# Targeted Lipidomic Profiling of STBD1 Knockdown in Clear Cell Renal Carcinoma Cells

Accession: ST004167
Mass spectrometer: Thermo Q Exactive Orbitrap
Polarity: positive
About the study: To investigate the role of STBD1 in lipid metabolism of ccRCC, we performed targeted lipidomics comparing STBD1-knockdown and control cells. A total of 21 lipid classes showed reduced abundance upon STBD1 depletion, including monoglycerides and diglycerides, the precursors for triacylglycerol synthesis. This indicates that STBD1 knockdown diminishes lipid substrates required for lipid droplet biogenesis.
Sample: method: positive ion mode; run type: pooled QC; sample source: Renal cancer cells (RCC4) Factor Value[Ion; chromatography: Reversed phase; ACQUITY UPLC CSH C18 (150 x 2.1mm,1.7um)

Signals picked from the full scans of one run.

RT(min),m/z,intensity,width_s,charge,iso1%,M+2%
10.18,1490.9071,1.9e5,11,1,75,-
10.18,828.6323,1.8e5,8,-,-,-
10.18,663.4953,1.7e5,9,1,53,-
10.18,715.7192,1.5e5,6,1,55,-
10.18,658.5403,1.4e5,6,1,51,-
10.18,1102.7233,6.0e4,6,-,-,-
10.18,228.1047,5.2e4,14,-,-,-
10.18,679.4706,4.3e4,6,-,-,-
10.18,835.5649,4.2e4,14,-,-,-
10.18,227.1275,4.0e4,13,-,-,-
10.21,633.5821,6.0e5,8,1,44,-
10.21,848.6532,4.6e5,11,1,47,10
10.21,810.5601,1.9e5,11,1,49,-
10.21,915.5943,1.8e5,8,1,43,-
10.21,893.6118,1.4e5,9,1,53,-
10.21,910.6385,1.2e5,8,-,-,-
10.21,239.1486,6.2e4,29,-,-,-
10.21,827.5496,5.6e4,13,-,-,-
10.21,658.5103,4.6e4,17,-,-,-
10.21,774.0556,4.5e4,11,-,-,-
10.23,540.5355,5.8e5,8,1,31,-
10.23,562.5174,3.0e5,6,-,-,-
10.23,820.5850,2.1e5,8,1,45,-
10.23,756.0810,9.4e4,8,-,-,-
10.23,1466.1868,9.3e4,13,1,73,-
10.23,1488.1693,5.5e4,6,1,143,-
10.23,1544.1292,5.3e4,11,-,-,-
10.23,241.2159,4.8e4,28,-,-,-
10.26,784.5596,5.7e5,13,1,43,-
10.26,836.5757,4.8e5,11,1,43,-
10.26,804.5911,3.8e5,8,1,44,-
10.26,1073.3088,3.6e5,6,1,88,48
10.26,801.5634,3.1e5,8,-,-,-
10.26,822.5405,2.1e5,10,-,-,-
10.26,1265.8478,1.9e5,6,1,75,-
10.26,689.5106,1.7e5,8,1,39,-
10.26,706.5374,1.4e5,20,-,-,-
10.26,1287.8295,1.3e5,6,-,-,-
10.26,684.5545,1.2e5,8,-,-,-
10.26,1514.1851,1.1e5,11,1,110,64
10.26,1492.2027,9.7e4,13,1,95,-
10.26,904.5624,8.8e4,8,-,-,-
10.26,1128.8810,7.1e4,8,-,-,-
10.26,828.5481,5.9e4,12,-,-,-
10.26,1141.3865,5.8e4,6,2,97,-
10.26,252.2037,5.5e4,20,-,-,-
10.26,898.5463,5.4e4,6,-,-,-
10.26,879.6939,4.7e4,11,-,-,-
10.28,1154.7545,2.0e5,9,1,69,-
10.28,784.6210,1.3e5,37,-,-,-
10.28,1132.7722,1.2e5,8,-,-,-
10.28,769.0898,1.1e5,8,-,-,-
10.28,853.5648,6.7e4,11,-,-,-
10.28,265.1796,5.4e4,26,-,-,-
10.28,811.6695,5.4e4,6,-,-,-
10.28,776.0794,5.2e4,9,-,-,-
10.28,1568.1341,4.6e4,11,-,-,-
10.28,1518.2171,4.6e4,11,1,100,-
10.28,483.4086,4.2e4,16,-,-,-
10.31,676.5279,5.9e5,9,1,41,-
10.31,862.5913,1.1e5,8,-,-,-
10.31,698.5095,1.0e5,6,-,-,-
10.31,826.5458,9.0e4,11,-,-,-
10.31,496.4212,8.2e4,16,-,-,-
10.34,792.5518,3.8e5,8,1,49,-
10.34,814.5339,1.3e5,6,-,-,-
10.34,1492.1070,7.7e4,6,-,-,-
10.34,377.3260,5.8e4,22,-,-,-
10.34,584.4732,5.5e4,28,-,-,-
10.34,283.1751,4.3e4,11,-,-,-
10.36,746.5099,4.6e5,12,1,41,-
10.36,754.5348,1.9e5,14,1,58,-
10.36,1471.1269,1.4e5,6,1,58,-
10.36,591.5351,1.3e5,8,-,-,-
10.36,629.5506,1.1e5,8,-,-,-
10.36,729.4256,6.6e4,6,-,-,-
10.36,536.5771,5.8e4,6,-,-,-
10.36,226.1799,4.7e4,28,-,-,-
10.36,314.2770,4.7e4,17,-,-,-
10.36,293.2108,3.9e4,6,-,-,-
10.39,826.6324,5.6e5,9,1,44,-
10.39,561.5242,3.9e5,9,1,45,-
10.39,732.5894,3.7e5,23,1,60,-
10.39,480.3089,3.2e5,8,1,24,-
10.39,1404.0808,2.7e5,8,1,81,-
10.39,339.2893,2.2e5,11,-,-,-
10.39,888.6429,2.2e5,14,1,60,-
10.39,364.2609,1.4e5,14,-,-,-
10.39,750.6182,1.4e5,14,-,-,-
10.39,1426.0605,1.4e5,6,-,-,-
10.39,1522.1337,9.7e4,11,-,-,-
10.39,223.1690,8.9e4,22,-,-,-
10.39,395.9069,8.2e4,17,-,-,-
10.41,781.5911,4.1e5,9,-,-,-
10.41,462.2978,3.9e5,9,-,-,-
10.41,1454.0950,3.8e5,6,1,100,-
10.41,796.5251,3.5e5,11,1,45,-
10.41,862.6319,2.4e5,11,-,-,-
10.41,803.6643,2.2e5,6,-,-,-
10.41,1477.0790,2.2e5,9,-,-,-
